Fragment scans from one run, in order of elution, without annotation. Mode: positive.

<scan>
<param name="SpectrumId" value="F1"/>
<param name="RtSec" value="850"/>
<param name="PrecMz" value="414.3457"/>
<mass>121.0996 122.0727 133.9714 140.0624 147.8653 149.1346 150.0650 151.0746 152.0808 161.0529 162.0648 167.0779 177.0906 183.1842 183.2098 191.1062 192.1088 201.1662 205.1240 206.1187 218.0703 228.1256 296.1822 349.3219 367.3280 368.3328 368.3759 414.3510</mass>
<relInt>8 7 8 8 11 8 20 100 20 9 10 9 11 8 9 45 14 8 13 7 8 9 9 8 9 7 9 14</relInt>
</scan>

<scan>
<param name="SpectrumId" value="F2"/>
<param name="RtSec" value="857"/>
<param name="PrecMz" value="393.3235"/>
<mass>95.0545 134.0975 134.1351 135.0938 143.0400 149.0229 153.1301 160.1024 172.1006 173.1034 174.1129 176.1549 186.1171 187.1213 187.1511 188.1270 200.1281 212.1279 212.1758 213.1319 214.1428 227.1525 234.9799 293.2140 307.1018 319.2620 378.2987 393.3220</mass>
<relInt>12 38 14 12 13 19 13 12 15 22 12 12 29 63 14 19 19 27 12 18 14 16 12 12 13 15 24 100</relInt>
</scan>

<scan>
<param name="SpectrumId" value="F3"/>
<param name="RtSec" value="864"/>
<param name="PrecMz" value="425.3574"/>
<mass>107.0784 111.1188 135.1167 137.1001 139.0762 149.0949 151.1220 157.0185 163.1113 165.0903 168.8297 173.0109 175.0773 177.0842 177.1295 177.1639 186.1062 186.1461 187.1536 201.1240 201.1634 205.1243 219.1362 221.0836 289.2177 317.2510 411.3481 425.3556</mass>
<relInt>10 10 16 24 11 21 15 11 19 100 11 11 11 14 13 13 12 11 11 14 10 31 17 14 13 11 11 41</relInt>
</scan>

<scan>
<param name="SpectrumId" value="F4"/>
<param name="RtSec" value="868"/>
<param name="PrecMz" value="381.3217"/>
<mass>124.0885 133.8452 159.0051 167.0011 173.1114 174.1118 175.1275 176.9843 186.1129 187.1219 188.1314 195.0659 197.0089 199.0127 199.1191 200.1317 212.1266 214.2191 231.1623 271.0815 283.1319 284.2903 312.3562 335.3427 338.2940 346.2260 366.3025 381.3245</mass>
<relInt>11 10 10 10 19 21 10 12 11 100 10 10 10 9 17 15 9 9 11 13 9 14 10 11 9 9 24 72</relInt>
</scan>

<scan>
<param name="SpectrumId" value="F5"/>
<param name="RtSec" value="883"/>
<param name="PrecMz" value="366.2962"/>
<mass>119.0305 145.0127 166.1339 166.1595 173.1417 173.9875 174.1344 184.9845 186.1126 187.1220 197.1409 198.1218 199.1257 200.1020 213.1288 221.1516 236.2061 243.8866 256.1943 267.2169 273.3342 274.1468 303.2229 321.2929 323.1304 325.2054 327.2261 354.3057</mass>
<relInt>14 13 12 14 16 13 15 13 13 100 13 12 15 12 13 12 15 13 13 13 12 13 13 13 16 13 27 23</relInt>
</scan>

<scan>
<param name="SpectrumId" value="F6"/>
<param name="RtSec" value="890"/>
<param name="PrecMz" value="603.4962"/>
<mass>109.1042 147.0957 149.0937 187.1482 213.0978 217.0184 227.0797 237.0689 255.1333 265.1484 273.2132 300.2506 301.3159 320.2220 321.2379 322.2411 322.3169 323.2276 336.2828 363.1952 434.2269 459.3627 504.9079 559.1620 586.3279 601.1975 601.4559 603.4965</mass>
<relInt>7 6 8 7 5 9 6 6 5 8 6 6 9 8 59 22 7 5 8 7 6 5 7 7 5 5 5 100</relInt>
</scan>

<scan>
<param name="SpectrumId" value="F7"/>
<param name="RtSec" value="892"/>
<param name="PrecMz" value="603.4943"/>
<mass>142.9380 168.1619 173.0951 281.2090 286.1841 303.2444 321.2379 322.2416 323.2063 323.2539 323.3386 325.7988 343.2113 346.4189 422.2123 503.3238 522.1598 569.4893 570.9940 583.5111 587.7587 597.3877 600.4280 601.2709 601.4583 601.5244 603.4954</mass>
<relInt>8 9 7 8 7 6 50 24 7 8 5 7 7 5 9 6 9 9 8 5 5 5 8 8 8 7 100</relInt>
</scan>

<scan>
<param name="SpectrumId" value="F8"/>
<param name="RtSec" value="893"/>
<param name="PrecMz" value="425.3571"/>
<mass>105.0402 109.1042 135.1198 135.1409 137.0978 139.0766 149.0890 149.1059 163.1100 165.0892 169.0963 175.0754 175.1167 175.1488 176.0813 177.0927 177.1263 182.0446 188.1207 191.1077 201.1284 205.1240 219.1395 261.0538 275.2028 289.2215 381.0513 425.3586</mass>
<relInt>9 8 10 9 22 9 14 9 14 100 9 9 11 9 13 22 9 9 9 13 18 9 12 8 8 10 10 24</relInt>
</scan>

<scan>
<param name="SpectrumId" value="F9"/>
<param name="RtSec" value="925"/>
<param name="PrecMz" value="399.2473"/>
<mass>99.9294 105.0686 111.1002 130.0664 145.0154 156.0664 158.9928 167.9891 172.1355 181.0642 185.0065 186.1248 187.1202 188.1316 189.1936 193.1220 201.1582 213.0368 213.1456 300.2575 346.0488 354.2914 358.1556 382.3637 384.3369 397.2883 397.3542 397.3930</mass>
<relInt>13 12 15 13 12 14 11 13 21 20 12 12 56 18 13 12 17 12 14 11 11 13 15 11 13 11 100 19</relInt>
</scan>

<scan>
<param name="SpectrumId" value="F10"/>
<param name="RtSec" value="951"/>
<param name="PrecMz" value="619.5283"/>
<mass>121.0718 149.0966 170.9931 174.9967 185.0163 186.0169 197.0469 200.0271 205.0653 213.0578 240.9138 248.7639 266.2541 267.0851 321.2437 322.2397 323.2548 324.2671 324.7277 335.1598 337.1469 339.1587 482.2736 489.0766 592.7148 617.4259 617.5012 619.5315</mass>
<relInt>14 10 8 8 9 9 10 10 8 10 8 11 8 8 21 8 47 19 10 8 11 8 9 9 8 10 14 100</relInt>
</scan>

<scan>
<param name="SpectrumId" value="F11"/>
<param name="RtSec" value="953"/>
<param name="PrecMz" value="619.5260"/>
<mass>141.8781 167.0043 169.0037 174.9888 181.0139 185.0135 190.8547 199.0556 215.0178 230.0615 239.0622 241.0804 291.2952 305.0756 319.2573 321.2349 322.2394 323.2542 323.7362 324.2583 335.1617 339.1440 355.1722 366.8344 481.2351 481.2701 617.5123 619.5222</mass>
<relInt>6 8 7 9 6 10 6 13 7 6 13 10 10 8 7 19 8 28 6 9 10 7 6 8 7 7 13 100</relInt>
</scan>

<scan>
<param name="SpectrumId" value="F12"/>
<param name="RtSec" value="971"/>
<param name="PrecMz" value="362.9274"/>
<mass>53.9682 90.9830 139.1148 142.1556 158.9636 162.0839 164.1148 165.0992 179.1100 200.9480 226.9511 239.1499 268.2891 280.1615 281.2072 283.1405 294.0675 294.9412 299.2097 303.2011 304.0982 319.1932 321.1814 333.1754 334.1885 360.3655 361.1471 361.1967</mass>
<relInt>12 15 8 11 100 8 11 11 8 8 44 11 9 11 8 10 10 8 8 8 10 8 8 8 8 10 8 9</relInt>
</scan>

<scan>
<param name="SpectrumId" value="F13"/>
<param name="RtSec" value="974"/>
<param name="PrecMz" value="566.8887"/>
<mass>90.9777 142.9439 155.0927 158.9645 197.1255 220.9077 221.1260 226.1560 226.8800 226.9524 227.0107 227.9522 228.9566 234.0314 247.0085 252.8710 274.9256 291.1667 320.8680 340.3315 345.2262 360.9538 362.0196 362.9115 373.2703 418.3467 438.2476 474.1587</mass>
<relInt>11 5 6 61 6 6 5 5 5 100 6 6 5 5 6 6 6 6 5 5 5 5 5 9 6 5 5 5</relInt>
</scan>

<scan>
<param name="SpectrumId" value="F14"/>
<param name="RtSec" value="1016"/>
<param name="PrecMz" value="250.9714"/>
<mass>91.0515 92.9523 92.9657 97.9911 99.9871 113.9650 114.9591 115.9603 117.8564 127.9806 133.9704 137.9666 153.9286 155.9787 166.9155 166.9889 172.9281 173.9071 185.0070 185.8752 190.8738 193.9315 202.2484 204.2036 204.9341 210.8929 226.9211 244.8660</mass>
<relInt>13 12 12 12 12 15 20 100 12 12 41 15 13 13 16 13 12 15 12 17 12 13 13 13 14 13 19 13</relInt>
</scan>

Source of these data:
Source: Homo sapiens
Instrument: maXis
Study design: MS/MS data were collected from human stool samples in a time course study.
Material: stool
Method: maXis instrument, MS/MS
Data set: Human Stool Study from Human Stool
Tags: Human, Time Course, Stool
